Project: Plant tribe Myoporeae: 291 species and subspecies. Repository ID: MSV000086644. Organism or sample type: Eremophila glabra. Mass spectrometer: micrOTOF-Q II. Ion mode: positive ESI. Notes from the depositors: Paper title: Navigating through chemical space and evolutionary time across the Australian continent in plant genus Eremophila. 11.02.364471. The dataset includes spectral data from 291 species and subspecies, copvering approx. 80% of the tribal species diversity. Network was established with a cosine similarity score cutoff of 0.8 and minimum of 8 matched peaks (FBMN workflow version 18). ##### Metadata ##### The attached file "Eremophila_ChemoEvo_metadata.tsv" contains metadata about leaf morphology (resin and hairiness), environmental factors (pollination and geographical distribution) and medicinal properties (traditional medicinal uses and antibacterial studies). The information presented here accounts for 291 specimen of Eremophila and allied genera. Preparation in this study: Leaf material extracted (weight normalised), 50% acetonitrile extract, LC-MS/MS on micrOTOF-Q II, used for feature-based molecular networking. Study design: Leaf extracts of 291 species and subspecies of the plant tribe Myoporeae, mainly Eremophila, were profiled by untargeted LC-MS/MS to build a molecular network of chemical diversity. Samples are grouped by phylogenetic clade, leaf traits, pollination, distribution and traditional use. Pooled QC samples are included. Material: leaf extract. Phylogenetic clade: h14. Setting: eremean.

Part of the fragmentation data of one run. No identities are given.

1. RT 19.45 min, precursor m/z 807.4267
789.423, 1000; 373.203, 684; 790.420, 502; 391.214, 396; 313.179, 362; 771.414, 351; 772.407, 234; 374.205, 186; 729.389, 184; 297.180, 146; 711.393, 130; 791.424, 122; 415.213, 110; 314.185, 91; 317.144, 89; 357.206, 87; 295.168, 80; 392.214, 71; 433.226, 68; 730.380, 68; 339.202, 57; 399.220, 51; 355.199, 50; 773.422, 50; 257.117, 48; 789.661, 45; 299.197, 39; 296.164, 39

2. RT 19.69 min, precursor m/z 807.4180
789.421, 1000; 790.425, 463; 433.226, 423; 415.214, 355; 434.218, 203; 313.185, 194; 373.190, 185; 297.188, 182; 355.183, 168; 357.203, 157; 771.398, 115; 790.577, 115; 416.209, 113; 298.188, 92; 229.133, 90; 317.152, 87; 356.198, 79; 729.399, 74; 391.198, 70; 791.444, 69; 314.181, 61; 199.093, 58; 269.185, 56; 257.119, 54; 792.473, 54; 225.170, 53; 295.164, 53; 730.372, 53

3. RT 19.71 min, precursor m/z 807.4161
789.420, 1000; 433.225, 566; 415.214, 459; 790.425, 446; 297.185, 258; 416.222, 193; 373.199, 187; 313.181, 177; 434.229, 123; 355.194, 121; 357.206, 117; 791.439, 110; 391.222, 57; 729.396, 56; 358.236, 52; 356.195, 51; 298.188, 48; 392.231, 47; 314.172, 44; 356.245, 43; 315.193, 39; 417.224, 37; 232.049, 36; 374.206, 36; 406.207, 36; 358.193, 35; 245.075, 34; 775.629, 34

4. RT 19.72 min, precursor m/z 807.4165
789.423, 1000; 433.220, 653; 415.214, 634; 790.428, 452; 297.185, 383; 373.197, 286; 313.181, 197; 357.201, 194; 434.224, 188; 791.418, 160; 355.189, 156; 416.212, 143; 391.214, 90; 317.135, 70; 314.188, 65; 358.205, 59; 357.253, 54; 771.428, 53; 711.386, 49; 298.188, 45; 285.199, 44; 359.152, 41; 729.389, 41; 227.139, 38; 269.189, 37; 229.117, 35; 731.445, 31; 434.292, 31

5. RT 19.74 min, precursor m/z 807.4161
789.424, 1000; 415.215, 581; 433.228, 578; 790.423, 546; 297.186, 269; 373.204, 203; 313.180, 181; 416.216, 161; 357.213, 147; 355.190, 129; 434.228, 120; 791.430, 103; 391.214, 81; 317.133, 75; 269.195, 63; 356.200, 48; 790.602, 48; 374.223, 47; 391.258, 44; 729.385, 41; 315.198, 41; 298.189, 39; 392.239, 38; 711.394, 37; 771.410, 34; 245.079, 33; 299.124, 32; 772.380, 29

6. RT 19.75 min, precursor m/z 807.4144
789.419, 1000; 433.221, 639; 415.211, 568; 790.425, 565; 313.181, 233; 373.203, 223; 357.205, 218; 434.224, 184; 791.424, 171; 297.186, 159; 416.210, 145; 355.187, 131; 374.203, 100; 391.210, 73; 789.652, 54; 771.412, 53; 356.198, 51; 358.211, 50; 314.193, 49; 730.402, 44; 298.188, 43; 227.138, 40; 229.127, 39; 729.402, 38; 315.199, 34; 435.236, 34; 299.128, 33; 772.440, 33

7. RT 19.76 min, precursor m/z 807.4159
789.420, 1000; 433.220, 652; 415.209, 556; 790.418, 496; 297.185, 214; 434.229, 198; 373.200, 169; 313.180, 166; 357.207, 158; 416.214, 150; 355.191, 145; 391.209, 107; 791.433, 100; 355.234, 73; 298.190, 61; 317.139, 50; 314.175, 46; 255.176, 45; 357.281, 44; 374.220, 43; 435.238, 42; 358.209, 41; 711.387, 40; 712.395, 40; 356.195, 40; 259.086, 39; 269.194, 38; 730.449, 37

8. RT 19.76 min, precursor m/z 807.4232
789.423, 1000; 415.209, 650; 790.430, 626; 433.221, 554; 373.202, 288; 297.186, 262; 416.220, 242; 313.180, 206; 357.206, 160; 434.230, 157; 791.424, 141; 355.190, 91; 358.208, 71; 317.134, 68; 391.206, 65; 298.189, 61; 314.183, 58; 227.151, 55; 315.200, 50; 435.227, 50; 729.486, 46; 729.401, 45; 730.397, 44; 374.210, 44; 279.175, 40; 295.178, 35; 356.182, 33; 318.159, 32

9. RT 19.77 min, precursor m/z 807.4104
789.423, 1000; 433.222, 841; 415.212, 780; 790.418, 577; 373.203, 307; 357.207, 303; 313.182, 247; 434.228, 195; 416.213, 177; 297.190, 174; 791.436, 146; 355.190, 135; 317.138, 78; 711.374, 78; 391.235, 75; 771.411, 73; 374.209, 70; 298.191, 66; 295.177, 59; 791.653, 53; 789.663, 49; 375.215, 45; 318.133, 45; 373.276, 43; 729.392, 43; 257.110, 41; 255.176, 40; 359.207, 39

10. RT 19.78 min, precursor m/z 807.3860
789.423, 1000; 415.208, 784; 433.225, 724; 790.417, 483; 313.183, 304; 297.186, 286; 373.204, 284; 357.206, 226; 416.216, 162; 355.186, 160; 434.234, 151; 791.416, 142; 374.202, 112; 391.215, 101; 790.561, 96; 314.192, 73; 357.330, 71; 375.205, 65; 318.155, 63; 729.404, 58; 245.084, 57; 317.180, 56; 298.193, 54; 416.303, 53; 712.410, 53; 317.135, 52; 433.341, 48; 356.199, 47

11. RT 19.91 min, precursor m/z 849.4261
831.433, 1000; 832.438, 579; 433.223, 568; 415.211, 481; 355.188, 200; 297.185, 188; 416.212, 153; 373.200, 142; 434.229, 139; 833.419, 127; 399.218, 94; 359.155, 86; 813.436, 74; 357.208, 70; 392.245, 66; 317.147, 64; 356.210, 62; 711.454, 58; 339.182, 50; 313.189, 49; 711.378, 48; 298.195, 47; 391.248, 47; 318.142, 46; 832.753, 45; 525.180, 44; 313.233, 41; 771.455, 41

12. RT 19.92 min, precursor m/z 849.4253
831.433, 1000; 832.432, 612; 433.226, 584; 415.215, 441; 434.231, 171; 833.434, 157; 416.215, 152; 373.203, 147; 297.187, 106; 355.196, 102; 298.191, 101; 391.207, 88; 399.219, 87; 313.180, 85; 339.193, 69; 357.211, 60; 417.215, 59; 374.203, 56; 317.140, 52; 771.427, 52; 339.240, 50; 373.254, 48; 711.367, 48; 392.225, 48; 215.108, 45; 832.715, 43; 435.214, 39; 295.229, 36

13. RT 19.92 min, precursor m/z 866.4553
831.428, 1000; 832.432, 613; 433.223, 435; 415.217, 416; 832.533, 233; 355.187, 220; 416.212, 162; 434.231, 147; 297.179, 145; 373.203, 137; 833.445, 120; 313.179, 94; 399.223, 90; 772.409, 77; 374.210, 73; 357.193, 70; 814.455, 66; 753.371, 62; 314.182, 61; 813.446, 61; 391.223, 60; 711.419, 59; 434.370, 56; 831.718, 55; 269.195, 51; 771.401, 50; 790.503, 50; 330.174, 48

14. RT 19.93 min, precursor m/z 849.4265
831.436, 1000; 433.224, 473; 832.437, 428; 415.210, 395; 297.186, 149; 355.189, 145; 833.437, 143; 373.204, 141; 416.219, 117; 434.234, 89; 313.185, 88; 771.412, 71; 399.226, 70; 357.200, 59; 391.210, 58; 356.196, 45; 339.193, 43; 374.205, 40; 317.139, 37; 813.403, 36; 359.142, 34; 833.617, 34; 415.347, 30; 834.432, 29; 287.125, 29; 269.205, 28; 298.191, 28; 814.435, 27

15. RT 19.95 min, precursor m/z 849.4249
831.432, 1000; 415.213, 551; 433.226, 526; 832.433, 485; 434.236, 151; 297.184, 143; 833.433, 131; 355.191, 129; 313.176, 126; 373.204, 89; 416.222, 87; 339.200, 81; 399.216, 78; 391.217, 66; 317.144, 62; 357.204, 53; 298.196, 53; 771.392, 51; 374.219, 48; 813.424, 43; 772.525, 32; 831.693, 32; 417.206, 30; 356.193, 30; 360.154, 29; 358.210, 27; 245.086, 26; 297.309, 25

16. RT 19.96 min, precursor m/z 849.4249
831.431, 1000; 832.431, 496; 433.223, 443; 415.213, 423; 297.187, 147; 373.200, 143; 355.194, 141; 833.434, 132; 416.210, 118; 434.233, 102; 313.185, 91; 339.198, 64; 317.140, 60; 357.208, 56; 399.227, 56; 813.419, 51; 356.194, 50; 833.565, 44; 814.423, 43; 400.216, 39; 391.210, 37; 771.411, 35; 245.080, 33; 359.145, 33; 314.180, 33; 298.189, 32; 374.207, 28; 392.224, 28

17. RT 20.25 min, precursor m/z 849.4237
831.431, 1000; 433.218, 805; 415.213, 524; 832.437, 345; 313.180, 250; 833.443, 198; 373.198, 191; 831.586, 142; 813.418, 138; 416.212, 116; 297.183, 111; 434.225, 104; 355.183, 101; 357.203, 96; 391.217, 96; 833.552, 84; 399.215, 78; 298.185, 76; 314.184, 71; 267.138, 63; 383.264, 63; 358.277, 61; 435.220, 59; 516.195, 56; 814.410, 56; 257.123, 55; 397.322, 55; 289.130, 54

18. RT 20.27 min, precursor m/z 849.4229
831.431, 1000; 415.214, 722; 433.220, 676; 832.428, 594; 373.205, 261; 297.186, 230; 399.216, 197; 416.222, 181; 313.183, 177; 434.222, 172; 833.436, 164; 357.209, 161; 833.482, 158; 391.212, 138; 355.192, 122; 813.416, 101; 814.400, 79; 356.198, 76; 314.181, 72; 317.133, 69; 358.199, 59; 711.376, 59; 400.206, 57; 416.295, 52; 340.206, 51; 771.390, 49; 245.081, 40; 371.215, 39

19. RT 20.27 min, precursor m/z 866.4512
831.433, 1000; 415.211, 541; 832.427, 510; 433.224, 469; 391.211, 162; 313.179, 158; 373.210, 135; 416.219, 130; 434.218, 110; 833.438, 102; 813.420, 84; 814.425, 78; 355.195, 77; 359.147, 76; 297.187, 72; 313.228, 64; 357.207, 61; 375.220, 60; 391.261, 55; 417.219, 54; 286.133, 50; 315.205, 50; 772.414, 49; 337.199, 48; 314.174, 46; 370.139, 43; 356.199, 43; 831.683, 39

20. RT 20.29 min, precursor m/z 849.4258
831.431, 1000; 433.226, 955; 832.435, 868; 415.213, 854; 313.180, 310; 373.200, 302; 297.183, 271; 416.221, 259; 355.189, 239; 434.232, 201; 833.430, 182; 391.214, 182; 357.207, 158; 813.421, 124; 399.214, 112; 814.419, 79; 317.154, 72; 339.192, 67; 374.206, 66; 711.374, 64; 356.210, 59; 433.352, 57; 771.408, 56; 298.190, 55; 435.228, 55; 375.216, 51; 245.083, 49; 397.201, 46

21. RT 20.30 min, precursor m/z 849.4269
831.431, 1000; 415.212, 786; 433.223, 747; 832.433, 586; 373.197, 244; 313.181, 209; 355.190, 182; 434.229, 179; 297.186, 171; 833.454, 161; 416.223, 143; 399.216, 99; 357.205, 98; 391.214, 97; 813.418, 93; 295.164, 62; 397.203, 59; 771.422, 54; 339.198, 51; 814.419, 50; 317.140, 47; 359.146, 44; 711.381, 41; 299.127, 39; 374.214, 39; 314.180, 39; 772.393, 35; 298.197, 33

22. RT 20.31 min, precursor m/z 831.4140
297.185, 1000; 399.215, 523; 415.217, 508; 297.223, 404; 433.228, 319; 400.226, 311; 298.202, 265; 357.209, 265; 227.135, 246; 340.252, 215; 269.234, 200

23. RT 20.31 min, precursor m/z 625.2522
608.252, 1000; 538.254, 753; 537.256, 656; 581.267, 548; 536.250, 538

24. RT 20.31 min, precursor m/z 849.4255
831.432, 1000; 415.214, 671; 433.224, 647; 832.440, 590; 373.200, 240; 434.228, 216; 416.217, 203; 833.435, 179; 313.184, 161; 297.187, 158; 355.189, 154; 391.213, 153; 813.432, 92; 317.136, 89; 399.217, 84; 357.209, 82; 771.404, 76; 814.435, 73; 339.187, 65; 314.189, 43; 417.229, 42; 374.206, 42; 315.195, 37; 813.559, 34; 815.494, 32; 269.193, 30; 356.198, 30; 789.416, 29

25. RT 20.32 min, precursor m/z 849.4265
831.431, 1000; 415.214, 676; 832.434, 581; 433.224, 579; 373.201, 235; 416.218, 190; 297.185, 185; 434.225, 184; 313.181, 181; 355.194, 143; 833.429, 132; 399.220, 109; 391.215, 105; 814.427, 89; 357.204, 88; 339.195, 86; 813.414, 83; 317.137, 56; 374.206, 52; 771.407, 50; 298.187, 49; 417.225, 47; 772.413, 45; 314.182, 44; 435.235, 39; 831.757, 38; 711.384, 38; 245.078, 35

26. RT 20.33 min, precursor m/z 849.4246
831.434, 1000; 415.212, 666; 433.221, 588; 832.428, 581; 373.203, 235; 434.225, 197; 313.180, 196; 297.184, 180; 416.212, 155; 833.445, 140; 355.192, 124; 813.416, 113; 399.210, 112; 391.213, 99; 814.414, 85; 317.139, 63; 356.199, 62; 771.419, 60; 357.207, 54; 400.226, 48; 417.219, 43; 711.389, 43; 374.204, 41; 359.149, 35; 355.257, 33; 339.206, 32; 257.115, 29; 285.142, 29

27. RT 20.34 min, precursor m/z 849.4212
831.426, 1000; 433.224, 822; 415.213, 637; 832.439, 561; 373.201, 260; 434.223, 186; 297.187, 181; 416.220, 179; 313.182, 135; 833.449, 112; 357.208, 103; 813.424, 85; 374.205, 84; 355.189, 81; 391.206, 70; 399.227, 70; 833.533, 58; 814.425, 56; 356.190, 53; 298.188, 49; 314.202, 49; 317.144, 48; 400.228, 46; 435.231, 45; 339.199, 45; 771.405, 43; 295.165, 34; 245.083, 34

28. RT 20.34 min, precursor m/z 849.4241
831.431, 1000; 415.217, 783; 433.221, 698; 832.435, 489; 373.203, 216; 416.217, 205; 297.184, 179; 313.184, 167; 434.230, 162; 355.192, 148; 833.447, 115; 399.219, 101; 813.433, 92; 391.211, 88; 357.214, 73; 314.183, 68; 772.401, 63; 391.264, 59; 771.405, 54; 814.401, 52; 299.120, 51; 339.196, 43; 392.223, 41; 374.205, 39; 317.133, 38; 356.201, 38; 359.150, 38; 415.330, 36

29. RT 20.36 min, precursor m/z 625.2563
625.264, 1000; 608.252, 102; 566.233, 46; 538.245, 45; 538.306, 45; 537.225, 44; 566.169, 40; 535.225, 37; 623.316, 36

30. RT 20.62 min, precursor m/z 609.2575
591.249, 1000; 592.268, 750; 549.240, 397; 527.589, 382

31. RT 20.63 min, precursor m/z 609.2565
591.254, 1000; 592.276, 328; 396.195, 270; 592.356, 262; 559.237, 192; 217.119, 188

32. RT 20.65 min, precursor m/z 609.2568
591.261, 1000; 591.336, 436; 592.266, 395; 531.242, 264; 559.252, 236; 593.242, 159; 592.363, 145; 336.278, 125; 102.070, 123; 339.165, 118; 549.290, 116; 528.435, 111

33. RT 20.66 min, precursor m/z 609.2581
591.261, 1000; 592.259, 700; 531.243, 185; 550.273, 155; 559.240, 111; 604.317, 111; 593.261, 100; 531.305, 87; 376.241, 77

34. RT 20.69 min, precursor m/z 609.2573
591.259, 1000; 592.267, 324; 559.237, 200; 531.260, 125; 559.305, 111; 593.261, 104; 259.197, 84; 550.307, 83; 577.232, 71; 210.151, 69

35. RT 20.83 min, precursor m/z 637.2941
581.245, 1000; 582.242, 259; 581.352, 182; 525.176, 122; 393.088, 91; 337.017, 86; 583.227, 66; 239.054, 50; 267.172, 49; 526.225, 42; 394.063, 41

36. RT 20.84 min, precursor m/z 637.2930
581.243, 1000; 582.240, 291; 525.189, 85; 583.248, 78; 393.102, 75; 525.276, 52; 526.212, 47; 337.027, 46

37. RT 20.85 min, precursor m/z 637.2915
581.241, 1000; 582.249, 320; 525.184, 74; 581.459, 58; 583.255, 47; 393.084, 43

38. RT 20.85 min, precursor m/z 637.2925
581.246, 1000; 582.246, 282; 337.025, 94; 525.174, 90; 583.300, 77; 525.256, 69; 393.092, 63; 526.169, 60; 584.013, 56; 276.183, 52; 621.365, 51

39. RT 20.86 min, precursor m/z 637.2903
581.244, 1000; 582.252, 429; 525.184, 219; 583.257, 118; 393.102, 109; 337.030, 68; 431.110, 62; 483.758, 62

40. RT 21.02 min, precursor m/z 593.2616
591.265, 1000; 591.580, 212

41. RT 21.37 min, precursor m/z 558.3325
125.097, 1000; 297.185, 535; 357.191, 117; 399.209, 113; 126.107, 110; 339.217, 95; 298.259, 76; 229.121, 74; 298.187, 70; 239.154, 60; 301.165, 60; 233.067, 52; 81.066, 51

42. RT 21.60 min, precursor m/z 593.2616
533.266, 1000; 475.292, 320

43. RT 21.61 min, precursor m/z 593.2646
533.255, 1000; 534.277, 181; 504.143, 175; 488.256, 160; 81.068, 154

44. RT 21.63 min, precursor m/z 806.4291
317.140, 1000; 313.183, 464; 373.207, 444; 257.115, 231; 374.205, 227; 203.068, 194; 318.143, 184; 314.187, 145; 355.182, 88; 434.257, 87; 299.167, 81; 357.203, 76; 686.157, 63; 229.112, 57; 269.184, 57; 271.131, 53; 285.164, 50

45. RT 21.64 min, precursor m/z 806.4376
317.136, 1000; 313.181, 561; 373.205, 545; 318.142, 251; 374.197, 199; 257.119, 183; 109.101, 98; 203.070, 88; 258.122, 76; 314.185, 64; 804.086, 62; 253.130, 59; 434.269, 57; 355.177, 56; 270.197, 55; 375.260, 50

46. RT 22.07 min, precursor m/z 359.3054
71.086, 1000; 85.101, 872; 95.086, 744; 81.069, 436; 109.101, 388; 97.102, 375; 267.264, 258; 83.085, 255; 341.308, 242; 99.116, 171; 67.056, 150; 123.119, 145; 69.071, 122; 75.043, 101; 111.119, 97; 86.105, 89; 113.132, 76; 268.286, 73; 342.315, 56; 285.280, 53; 96.087, 50; 110.103, 50; 137.134, 49; 124.116, 47; 98.109, 46; 99.082, 46; 115.080, 45; 165.162, 44

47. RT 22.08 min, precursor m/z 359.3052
85.101, 1000; 71.086, 871; 95.085, 711; 109.100, 605; 81.071, 492; 83.085, 439; 123.117, 429; 97.102, 369; 267.268, 270; 111.117, 256; 99.116, 232; 341.304, 185; 67.054, 154; 69.071, 148; 113.130, 142; 285.277, 96; 137.137, 90; 57.071, 85; 75.044, 82; 342.301, 79; 249.257, 78; 96.088, 76; 82.072, 69; 115.123, 66; 110.101, 63; 72.089, 59; 85.064, 51; 268.274, 51

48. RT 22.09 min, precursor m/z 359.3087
85.101, 1000; 95.086, 957; 71.086, 845; 81.070, 514; 109.102, 473; 97.101, 441; 83.087, 328; 123.119, 245; 267.268, 235; 99.116, 234; 111.119, 223; 69.070, 220; 341.303, 171; 67.053, 161; 285.277, 128; 137.134, 123; 57.071, 95; 96.089, 94; 141.168, 73; 110.105, 66; 167.178, 62; 86.102, 57; 82.071, 56; 342.307, 53; 249.254, 52; 268.270, 52; 155.176, 50; 72.088, 48

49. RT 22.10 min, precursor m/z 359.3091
95.086, 1000; 71.085, 986; 85.102, 934; 109.102, 650; 81.070, 534; 97.100, 468; 83.085, 460; 267.272, 267; 67.056, 250; 123.118, 188; 341.302, 178; 69.071, 137; 113.134, 126; 111.115, 112; 268.285, 112; 99.119, 102; 127.149, 96; 285.288, 93; 57.069, 72; 112.121, 71; 82.073, 70; 98.109, 69; 83.053, 63; 342.317, 59; 137.134, 53; 155.183, 52; 103.076, 50; 249.256, 50

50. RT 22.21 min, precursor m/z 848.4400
355.189, 1000; 415.217, 480; 359.155, 339; 356.197, 335; 317.143, 291; 299.127, 182; 245.083, 149; 318.137, 128; 416.215, 120; 295.169, 103; 311.197, 94; 295.218, 85; 360.153, 78; 357.199, 76; 313.178, 74; 285.151, 73; 246.074, 64; 373.197, 64; 433.358, 60; 270.199, 59; 358.223, 59; 475.341, 53

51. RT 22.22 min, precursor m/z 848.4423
355.189, 1000; 415.215, 415; 359.149, 409; 356.194, 247; 317.140, 234; 313.180, 138; 295.172, 133; 285.143, 114; 360.154, 96; 245.078, 93; 259.095, 89; 299.139, 88; 267.144, 84; 416.222, 82; 318.140, 77; 269.186, 71; 374.223, 63; 357.210, 56; 267.198, 54; 95.091, 49; 247.137, 48; 373.213, 46; 296.170, 45; 231.063, 44; 257.106, 44; 300.166, 44; 358.203, 40
